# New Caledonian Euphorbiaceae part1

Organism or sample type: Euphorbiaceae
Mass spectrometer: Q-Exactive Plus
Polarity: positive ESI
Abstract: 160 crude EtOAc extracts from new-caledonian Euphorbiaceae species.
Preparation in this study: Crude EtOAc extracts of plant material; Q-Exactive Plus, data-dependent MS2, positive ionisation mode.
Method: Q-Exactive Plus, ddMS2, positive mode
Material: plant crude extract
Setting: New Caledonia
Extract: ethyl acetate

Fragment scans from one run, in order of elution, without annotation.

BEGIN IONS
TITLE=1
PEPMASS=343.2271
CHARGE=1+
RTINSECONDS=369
81.0704 3
95.0859 4
137.1325 5
175.1117 5
201.0908 3
219.1016 100
220.1049 10
287.1641 23
288.1675 3
343.2267 14
END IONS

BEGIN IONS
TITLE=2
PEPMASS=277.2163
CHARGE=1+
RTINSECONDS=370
55.0549 17
67.0548 27
69.0705 23
71.0860 8
79.0547 49
81.0704 50
83.0859 12
91.0545 14
93.0703 100
94.0735 5
95.0495 7
95.0859 31
97.1015 6
105.0702 20
107.0858 54
109.1015 11
119.0857 18
121.1013 40
133.1013 17
135.1168 32
145.1008 5
147.1167 20
149.1323 20
151.1119 8
161.1324 15
163.1481 11
235.1691 6
277.2163 16
END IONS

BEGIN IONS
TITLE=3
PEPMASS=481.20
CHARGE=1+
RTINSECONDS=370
249.0413 8
261.0056 4
263.0575 4
264.9997 4
273.0053 10
275.0210 34
277.0010 7
279.0163 7
285.0768 6
287.0214 6
289.0363 7
291.0164 15
293.0318 100
294.0346 11
301.0363 4
303.0150 8
305.0318 10
307.0473 21
311.0575 8
327.0520 10
329.0327 4
329.0678 49
330.0717 7
331.0835 4
343.0464 14
343.0843 15
345.0631 23
347.0785 7
END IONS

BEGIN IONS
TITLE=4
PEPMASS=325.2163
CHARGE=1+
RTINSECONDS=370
69.0705 9
81.0703 1
83.0857 1
95.0857 1
171.0806 2
173.0959 3
185.0964 2
187.0754 1
199.0757 2
199.1124 2
201.0910 24
202.0952 2
203.1068 11
204.1100 1
213.0908 2
227.1428 3
229.1226 3
241.1229 2
241.1583 3
243.1375 4
251.1428 5
255.1379 4
257.1535 11
258.1570 2
269.1534 17
270.1566 3
307.2049 3
325.2160 100
END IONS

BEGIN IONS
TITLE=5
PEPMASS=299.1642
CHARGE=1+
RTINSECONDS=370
69.0705 12
81.0704 4
95.0858 3
137.1326 5
147.0440 9
173.0961 6
175.1117 100
176.1150 8
197.0962 6
199.1119 6
201.0910 16
203.1067 20
215.1066 17
225.0910 14
243.1017 23
243.1742 16
244.1046 3
261.1121 11
281.1540 7
299.1642 49
END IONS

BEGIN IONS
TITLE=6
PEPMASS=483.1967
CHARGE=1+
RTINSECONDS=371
251.0373 7
263.0007 5
274.9998 6
275.0230 6
276.0243 8
277.0170 36
278.9957 7
281.0121 6
291.0329 6
293.0088 9
293.0326 16
294.0365 23
295.0272 100
296.0296 19
305.0109 9
307.0274 7
308.0506 6
309.0428 21
313.0537 6
329.0477 7
330.0726 13
331.0277 5
331.0634 45
332.0667 8
345.0410 12
345.0814 17
347.0590 24
349.0746 9
END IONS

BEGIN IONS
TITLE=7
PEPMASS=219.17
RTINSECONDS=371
81.0703 5
135.0441 13
145.1012 3
157.1013 4
161.0599 3
163.0389 100
164.0424 8
165.0545 4
177.0546 41
178.0582 4
181.0495 39
182.0530 3
201.0910 37
202.0943 5
219.1738 3
END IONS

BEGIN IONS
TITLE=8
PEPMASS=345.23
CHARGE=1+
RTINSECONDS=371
69.0705 4
81.0704 5
95.0860 5
137.1326 5
138.1359 4
175.1121 3
176.1151 5
202.0942 3
219.1017 61
220.1050 100
221.1073 17
287.1642 6
288.1676 28
289.1704 6
345.2336 5
END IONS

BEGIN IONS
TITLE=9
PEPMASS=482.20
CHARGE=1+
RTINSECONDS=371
249.0423 7
261.0054 5
273.0053 11
275.0225 30
276.0258 7
277.0212 12
279.0167 5
289.0413 6
291.0144 18
293.0330 100
294.0350 29
295.0276 55
303.0161 8
305.0367 8
307.0502 18
308.0526 6
309.0430 12
311.0585 7
327.0538 9
329.0699 41
330.0716 17
331.0628 27
343.0468 11
343.0840 13
344.0877 5
345.0652 17
346.0682 9
347.0550 11
END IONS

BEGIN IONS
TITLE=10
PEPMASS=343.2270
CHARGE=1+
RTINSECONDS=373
69.0704 3
81.0704 4
95.0858 6
123.1169 4
137.1326 6
175.1117 5
201.0905 3
203.0706 3
219.1015 100
220.1048 9
283.2630 10
284.2655 3
287.1640 23
343.2266 15
END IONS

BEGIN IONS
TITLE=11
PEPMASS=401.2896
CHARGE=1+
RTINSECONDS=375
55.0185 5
55.0548 7
57.0706 100
67.0548 21
69.0341 8
69.0704 21
71.0498 5
71.0861 83
81.0339 9
81.0704 40
83.0859 28
85.0288 4
85.1016 61
95.0859 68
96.0892 4
97.0287 78
97.1015 16
99.0444 22
99.1173 4
109.0286 11
109.1015 38
111.1171 6
123.1168 15
127.0390 20
137.1329 7
239.2363 7
283.2626 47
END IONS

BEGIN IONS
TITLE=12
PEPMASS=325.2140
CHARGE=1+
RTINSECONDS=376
57.0705 1
69.0703 1
81.0702 1
83.0859 1
95.0857 2
186.2214 1
223.1443 1
325.2136 100
END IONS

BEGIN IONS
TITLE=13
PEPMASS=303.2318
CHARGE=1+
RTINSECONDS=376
57.0342 48
81.0703 15
85.0652 17
93.0703 26
95.0860 17
99.0808 100
105.0702 28
107.0858 17
109.1015 29
119.0856 18
121.1012 20
125.0960 15
127.0750 13
131.0855 28
133.1011 38
135.1169 13
145.1009 20
147.1168 18
157.1013 17
161.1324 23
169.1009 40
173.1320 18
185.1325 22
213.1633 30
227.1792 13
239.1789 22
267.2107 16
285.2216 17
END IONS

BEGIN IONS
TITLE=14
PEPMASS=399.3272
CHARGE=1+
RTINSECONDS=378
55.0549 12
57.0706 17
69.0705 25
71.0862 17
81.0704 48
83.0861 21
93.0704 22
95.0860 100
97.1015 17
101.0600 12
105.0702 13
107.0859 38
109.1016 44
119.0858 20
121.1014 50
123.1171 20
133.1012 25
135.1169 60
147.1169 32
149.1326 48
161.1325 18
163.1481 18
177.1274 18
189.1637 15
191.1434 13
191.1794 53
203.1797 18
217.1955 13
END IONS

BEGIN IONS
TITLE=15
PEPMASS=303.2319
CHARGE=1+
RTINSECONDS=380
57.0342 51
81.0704 10
85.0654 16
93.0703 20
95.0860 17
99.0809 100
105.0703 28
107.0861 16
109.1017 19
119.0858 14
121.1014 31
127.0752 14
131.0855 26
133.1013 49
135.1169 12
145.1014 20
147.1165 11
157.1013 22
159.1168 18
161.1325 35
169.1011 17
171.1169 17
173.1327 17
185.1325 14
197.1323 19
213.1638 45
267.2112 10
285.2211 18
END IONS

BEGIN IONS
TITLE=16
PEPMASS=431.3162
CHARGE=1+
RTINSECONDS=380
69.0705 30
81.0704 39
83.0860 21
93.0703 34
95.0859 79
97.1014 22
99.0444 37
101.0601 22
107.0859 94
109.1015 68
119.0858 44
121.1014 97
123.1170 37
133.1013 61
135.1169 100
147.1169 71
149.0959 23
149.1324 27
159.1168 26
161.1326 25
163.1115 40
167.1065 34
175.1117 24
177.1275 56
181.1223 34
189.1275 20
195.1380 49
207.1381 27
END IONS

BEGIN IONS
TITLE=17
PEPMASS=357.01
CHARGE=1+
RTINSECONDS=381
115.9642 1
268.9944 1
312.9961 1
313.9919 4
314.9951 1
320.0436 1
321.0457 1
322.0425 1
324.9840 1
340.9927 1
341.9872 10
342.9912 1
357.0107 100
END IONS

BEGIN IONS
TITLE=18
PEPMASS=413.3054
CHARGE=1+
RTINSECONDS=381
63.9515 36
69.0705 29
81.0704 38
93.0702 34
95.0859 75
99.0444 44
105.0701 35
107.0859 69
109.1015 58
119.0858 41
121.1013 67
123.1169 31
133.1012 100
135.1167 63
145.1012 46
147.1168 70
149.1324 34
159.1167 57
161.1327 35
163.1117 71
173.1322 39
175.1116 93
177.1274 55
193.1222 79
203.1431 29
377.2841 28
395.2944 58
413.3073 25
END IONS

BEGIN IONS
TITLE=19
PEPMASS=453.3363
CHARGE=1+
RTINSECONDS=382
81.0703 31
93.0701 25
95.0859 62
105.0701 49
107.0859 44
109.1013 44
119.0857 73
121.1012 50
123.1171 27
133.1012 40
135.1168 52
145.1013 26
147.1166 37
151.0752 21
159.1166 27
161.1322 26
173.1321 27
175.1481 100
177.1635 25
187.1480 32
189.1637 81
199.1480 22
201.1641 38
213.1636 38
215.1793 28
235.1692 22
435.3255 41
453.3405 73
END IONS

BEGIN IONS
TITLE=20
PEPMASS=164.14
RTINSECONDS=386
72.9377 11
90.9481 4
107.0856 2
113.9639 40
119.0854 1
131.9742 13
135.1039 1
140.9719 1
164.1433 100
END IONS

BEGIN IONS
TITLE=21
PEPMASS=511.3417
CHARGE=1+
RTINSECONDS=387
81.0702 14
95.0859 27
107.0858 16
109.1013 19
119.0856 36
121.1013 20
133.1012 19
135.1170 32
147.1169 18
161.1322 17
173.1325 44
175.1483 16
177.1637 19
184.0730 16
187.1482 100
189.1636 45
201.1638 41
213.1637 22
215.1435 16
227.1793 45
229.1588 34
233.1532 24
239.1790 15
251.1797 15
265.1954 19
387.3054 45
465.3361 26
511.3446 24
END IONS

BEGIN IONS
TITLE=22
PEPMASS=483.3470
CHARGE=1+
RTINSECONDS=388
69.0704 11
81.0704 16
93.0704 10
95.0859 31
107.0860 20
109.1016 22
119.0856 22
121.1013 16
123.1169 18
133.1011 19
135.1168 23
145.1014 9
147.1168 19
149.1324 18
159.1161 9
161.1325 17
163.1481 33
173.1326 10
175.1481 21
187.1482 100
188.1515 11
189.1638 57
201.1637 21
203.1798 14
215.1790 15
227.1793 13
241.1949 16
253.1941 8
END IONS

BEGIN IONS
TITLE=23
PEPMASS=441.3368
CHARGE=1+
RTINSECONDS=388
64.0650 23
69.0705 30
81.0704 53
83.0860 18
93.0703 23
95.0859 85
105.0703 23
107.0859 60
109.1015 74
119.0858 54
121.1014 56
123.1169 32
133.1013 44
135.1169 49
145.1012 23
147.1169 49
149.1326 31
159.1167 31
161.1323 43
163.1477 29
173.1326 21
175.1481 34
187.1482 100
189.1638 96
191.1793 50
201.1636 32
203.1794 43
205.1590 18
END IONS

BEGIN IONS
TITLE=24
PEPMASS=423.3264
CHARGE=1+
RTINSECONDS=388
69.0705 32
81.0704 54
93.0703 27
95.0859 85
105.0702 35
107.0859 58
109.1015 75
119.0856 59
121.1013 64
123.1170 28
133.1013 46
135.1168 61
145.1011 28
147.1168 58
149.1325 44
159.1168 49
161.1324 56
163.1482 37
173.1326 35
175.1481 49
187.1481 100
189.1638 91
190.1706 26
201.1639 41
203.1795 47
215.1793 30
377.3201 43
423.3224 38
END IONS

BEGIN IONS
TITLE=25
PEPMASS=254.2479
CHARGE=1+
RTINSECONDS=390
55.0549 28
57.0706 50
67.0548 15
69.0705 81
71.0861 30
72.0813 22
81.0704 39
83.0860 100
85.1016 15
86.0605 16
93.0702 17
95.0859 33
97.0652 24
97.1015 70
100.0760 29
107.0858 19
109.1014 21
111.0807 22
111.1170 22
114.0915 27
121.1013 30
123.1169 16
125.0963 15
128.1071 14
135.1169 31
149.1324 22
219.2105 21
254.2475 17
END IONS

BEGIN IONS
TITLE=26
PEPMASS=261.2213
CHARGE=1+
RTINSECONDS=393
55.0549 15
67.0548 50
69.0705 19
79.0547 46
81.0704 69
83.0860 13
91.0545 21
93.0703 100
95.0859 60
105.0702 21
107.0858 83
109.1015 34
119.0857 25
121.1013 88
131.0855 25
133.1012 26
135.1168 69
145.1010 28
147.1168 29
149.1324 60
159.1169 18
161.1323 26
163.1480 42
173.1324 21
177.1640 13
187.1482 14
243.2106 48
261.2212 66
END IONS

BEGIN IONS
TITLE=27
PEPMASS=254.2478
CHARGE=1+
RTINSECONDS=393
55.0549 32
57.0706 60
67.0549 18
69.0705 87
71.0861 35
72.0813 28
81.0703 44
83.0860 100
85.1016 20
86.0605 15
93.0703 24
95.0858 44
97.0651 24
97.1015 74
100.0760 24
107.0858 24
109.1014 23
111.0806 24
111.1170 25
114.0916 26
121.1013 35
123.1169 18
125.0963 18
135.1169 37
149.1323 27
163.1481 17
219.2107 25
254.2474 20
END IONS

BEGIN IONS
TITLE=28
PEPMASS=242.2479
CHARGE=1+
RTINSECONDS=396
55.0549 1
57.0706 10
69.0705 2
71.0861 4
74.0606 5
81.0703 1
83.0860 2
85.1016 2
86.0604 1
88.0761 16
95.0859 1
97.1015 1
100.0760 2
102.0917 10
107.0858 1
109.1012 1
116.1072 4
116.9723 1
130.1228 1
144.1384 1
158.1539 1
172.1696 1
186.1857 1
208.8836 2
231.9004 1
233.8995 1
236.8789 1
242.2477 100
END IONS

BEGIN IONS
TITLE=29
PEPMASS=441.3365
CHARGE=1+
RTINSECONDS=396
69.0705 29
81.0704 62
83.0861 17
93.0704 19
95.0859 78
105.0702 27
107.0857 45
109.1015 50
119.0858 50
121.1013 49
123.1170 25
133.1013 38
135.1169 48
137.1323 21
145.1012 22
147.1168 43
149.1323 28
159.1167 28
161.1324 36
163.1483 26
175.1479 31
177.1640 20
187.1481 100
189.1637 100
191.1794 31
201.1636 30
203.1795 44
205.1587 17
END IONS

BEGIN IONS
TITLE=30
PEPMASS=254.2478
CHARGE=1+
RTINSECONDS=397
55.0550 26
57.0706 60
67.0549 19
69.0705 88
71.0862 36
72.0814 41
81.0704 42
83.0861 100
85.1017 17
86.0605 15
93.0704 20
95.0860 40
97.0654 24
97.1016 77
100.0761 28
107.0860 24
109.1015 27
111.0808 19
111.1172 22
114.0917 28
121.1014 30
123.1170 27
125.0963 13
135.1169 34
149.1325 26
163.1480 15
219.2108 22
254.2479 21
END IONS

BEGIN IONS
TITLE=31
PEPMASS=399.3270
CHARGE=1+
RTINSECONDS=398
69.0705 14
71.0862 11
81.0705 40
93.0703 20
95.0860 100
101.0601 10
105.0704 12
107.0860 44
109.1016 45
119.0859 22
121.1015 49
123.1172 18
133.1015 23
135.1171 56
147.1170 27
149.1328 44
159.1173 12
161.1328 22
163.1486 20
175.1480 10
177.1277 22
189.1640 11
191.1431 18
191.1796 52
195.1380 16
203.1796 12
209.1539 13
311.2948 71
END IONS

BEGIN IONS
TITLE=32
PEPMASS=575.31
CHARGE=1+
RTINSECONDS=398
163.0756 6
175.0753 3
179.0341 4
217.1229 8
235.1331 21
236.1370 4
245.1173 4
263.1280 100
264.1314 24
END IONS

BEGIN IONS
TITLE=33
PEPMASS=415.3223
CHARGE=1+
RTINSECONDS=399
63.9616 24
81.0704 53
93.0703 30
95.0860 100
107.0859 57
109.1015 75
119.0858 42
121.1015 69
123.1171 29
133.1013 52
135.0807 31
135.1170 77
145.1012 32
147.1169 60
149.1326 64
159.1169 56
161.1326 37
163.1120 30
163.1483 36
173.1326 63
177.1275 60
187.1484 32
189.1637 33
191.1431 96
195.1381 29
201.1638 26
205.1589 42
397.3103 32
END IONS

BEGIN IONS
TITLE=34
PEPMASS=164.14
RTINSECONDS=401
72.9377 14
90.9481 5
107.0860 2
113.9639 54
131.9743 16
164.1433 100
END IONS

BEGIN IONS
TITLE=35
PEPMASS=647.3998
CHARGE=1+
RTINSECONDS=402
334.1739 59
335.1787 6
401.2511 6
420.2471 58
421.2510 7
447.2581 100
448.2602 16
463.2518 5
505.3357 4
515.3221 5
533.3315 52
534.3215 20
561.3265 56
562.3286 10
619.4028 6
647.3996 90
END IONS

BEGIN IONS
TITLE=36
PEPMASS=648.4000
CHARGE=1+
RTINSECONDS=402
145.0288 4
177.0546 21
317.2195 3
324.1911 4
334.1737 70
335.1775 14
401.2531 5
402.2375 4
420.2467 66
421.2502 22
447.2579 100
448.2612 38
449.2610 4
463.2508 4
505.3366 4
515.3217 4
533.3312 47
534.3306 30
535.3211 6
561.3262 49
562.3289 24
619.4043 5
620.4087 4
648.4025 52
END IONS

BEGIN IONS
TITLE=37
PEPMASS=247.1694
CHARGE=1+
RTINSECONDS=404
69.0705 3
95.0860 4
105.0702 5
107.0859 6
119.0858 6
121.1015 3
131.0856 5
133.1013 18
145.1012 11
147.1169 4
159.1169 7
161.1325 5
173.1326 5
177.0912 5
201.1639 100
202.1673 14
219.1745 4
247.1692 7
END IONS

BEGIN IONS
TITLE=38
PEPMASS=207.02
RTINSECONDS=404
107.0857 3
115.9643 100
119.0858 4
133.1013 3
133.9747 27
135.1168 8
147.1169 3
164.0832 5
184.0015 4
189.1638 6
END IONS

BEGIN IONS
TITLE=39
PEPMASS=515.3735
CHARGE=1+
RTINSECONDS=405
65.9018 12
69.0704 29
81.0703 35
93.0701 22
95.0858 79
107.0858 32
109.1013 46
119.0856 27
121.1013 74
123.1169 27
133.1011 29
135.1169 35
147.1168 27
149.1324 32
159.1171 27
163.1482 31
173.1322 24
175.1476 27
189.1633 60
191.1791 100
201.1638 52
203.1793 40
217.1590 41
219.1745 12
263.1637 40
273.1129 14
399.2868 41
515.3746 97
END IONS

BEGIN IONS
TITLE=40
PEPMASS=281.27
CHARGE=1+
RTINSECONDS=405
55.0549 36
57.0706 28
67.0548 47
69.0704 74
71.0861 18
81.0703 89
83.0860 70
93.0702 22
95.0859 100
97.0651 16
97.1015 54
100.0760 20
107.0857 19
109.1014 67
111.0806 14
111.1169 14
114.0915 20
119.0856 18
121.1013 24
123.1169 32
133.1011 26
135.1168 18
137.1325 16
147.1168 22
149.1323 16
161.1323 17
245.2261 29
263.2367 24
END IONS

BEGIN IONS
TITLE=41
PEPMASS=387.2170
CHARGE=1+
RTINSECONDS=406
81.0704 6
109.1015 8
135.1172 3
179.0341 3
191.0339 38
205.0495 9
231.0652 8
233.0809 24
234.0842 3
257.0811 13
287.1277 6
305.1387 6
313.1435 100
314.1472 15
331.1541 17
END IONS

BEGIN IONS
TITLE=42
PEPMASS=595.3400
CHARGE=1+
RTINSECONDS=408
480.2169 20
481.2178 4
494.2327 6
495.2406 30
496.2471 21
497.2534 5
511.2717 65
512.2750 14
513.2538 6
513.2773 6
529.2826 100
530.2863 23
531.2980 46
532.3006 10
571.3294 3
END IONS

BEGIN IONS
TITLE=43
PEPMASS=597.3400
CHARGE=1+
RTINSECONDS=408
481.2213 10
482.2134 23
483.2166 3
495.2372 8
496.2432 21
497.2389 36
498.2444 20
511.2711 5
512.2762 32
513.2689 70
514.2694 17
515.2570 6
515.2705 6
529.2842 8
530.2868 48
531.2801 100
532.2919 34
533.2950 47
534.2964 9
END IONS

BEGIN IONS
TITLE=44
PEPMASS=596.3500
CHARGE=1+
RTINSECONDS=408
64.0821 4
64.0859 4
116.9725 4
255.0524 3
309.0993 3
480.2171 25
481.2203 12
482.2133 11
494.2336 8
495.2408 38
496.2465 36
497.2437 19
498.2448 6
511.2722 65
512.2759 38
513.2677 43
514.2865 4
515.2551 4
529.2831 100
530.2866 60
531.2888 75
532.3024 24
533.2963 21
END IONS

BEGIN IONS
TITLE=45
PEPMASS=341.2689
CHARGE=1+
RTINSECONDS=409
55.0550 8
57.0705 16
67.0550 27
69.0706 53
71.0863 8
79.0547 8
81.0705 35
83.0860 29
93.0704 23
95.0860 38
97.0651 16
97.1017 21
105.0704 7
107.0860 18
109.1013 30
119.0861 20
121.1012 34
123.1172 16
133.1014 20
135.1172 16
147.1171 17
161.1325 8
201.0914 17
203.1077 7
219.1021 27
267.1381 6
295.2425 7
341.2660 100
END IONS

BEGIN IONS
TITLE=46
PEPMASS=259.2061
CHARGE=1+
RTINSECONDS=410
81.0705 12
83.0862 12
93.0704 9
95.0861 21
105.0704 25
107.0861 11
109.1018 7
119.0860 11
131.0858 81
132.0891 7
133.1015 13
135.1171 7
143.0858 12
145.1014 44
147.1170 15
157.1015 23
159.1170 13
161.1326 12
171.1170 19
175.1121 23
185.1329 15
199.1481 8
213.1641 100
214.1672 18
231.1745 7
241.1954 34
242.1988 7
259.2060 20
END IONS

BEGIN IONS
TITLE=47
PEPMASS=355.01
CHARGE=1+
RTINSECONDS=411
266.9976 1
308.9000 2
339.9903 37
340.9933 4
355.0138 100
END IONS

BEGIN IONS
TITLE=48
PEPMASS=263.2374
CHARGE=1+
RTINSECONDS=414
55.0550 10
57.0706 14
67.0549 69
69.0706 19
71.0862 10
79.0548 13
81.0705 100
83.0861 20
91.0548 9
93.0703 19
95.0860 92
97.1017 12
105.0703 10
107.0859 17
109.1015 59
119.0858 12
121.1014 22
123.1170 25
133.1013 16
135.1170 15
137.1326 10
147.1170 14
149.1326 13
151.1483 8
161.1326 14
163.1481 9
245.2265 19
263.2368 22
END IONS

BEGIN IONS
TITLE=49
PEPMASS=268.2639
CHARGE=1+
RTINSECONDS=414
55.0549 36
57.0706 66
67.0549 19
69.0705 100
71.0862 42
81.0705 51
83.0861 98
85.1017 25
86.0606 17
93.0704 24
95.0860 52
97.0653 24
97.1016 90
100.0762 28
107.0859 28
109.1016 30
111.0808 21
111.1171 32
114.0916 32
121.1015 37
123.1172 15
125.0963 14
128.1072 12
135.1168 38
149.1326 25
163.1481 15
233.2265 19
268.2633 20
END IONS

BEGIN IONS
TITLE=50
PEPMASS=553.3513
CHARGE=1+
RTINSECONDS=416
83.0109 1
177.0887 2
221.1147 2
356.2332 3
357.2367 1
493.3296 6
494.3320 3
553.3511 100
END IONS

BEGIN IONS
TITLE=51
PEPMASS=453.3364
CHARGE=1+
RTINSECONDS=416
69.0705 8
81.0705 11
93.0704 16
95.0860 29
105.0703 9
107.0859 20
109.1016 18
119.0858 56
121.1015 26
123.1171 9
133.1014 16
135.1170 33
147.1170 13
149.1326 11
161.1326 19
163.1483 9
175.1484 74
177.1639 10
187.1484 8
189.1640 100
190.1673 11
191.1796 34
201.1639 12
203.1434 11
203.1797 18
217.1592 14
217.1948 10
453.3400 9
END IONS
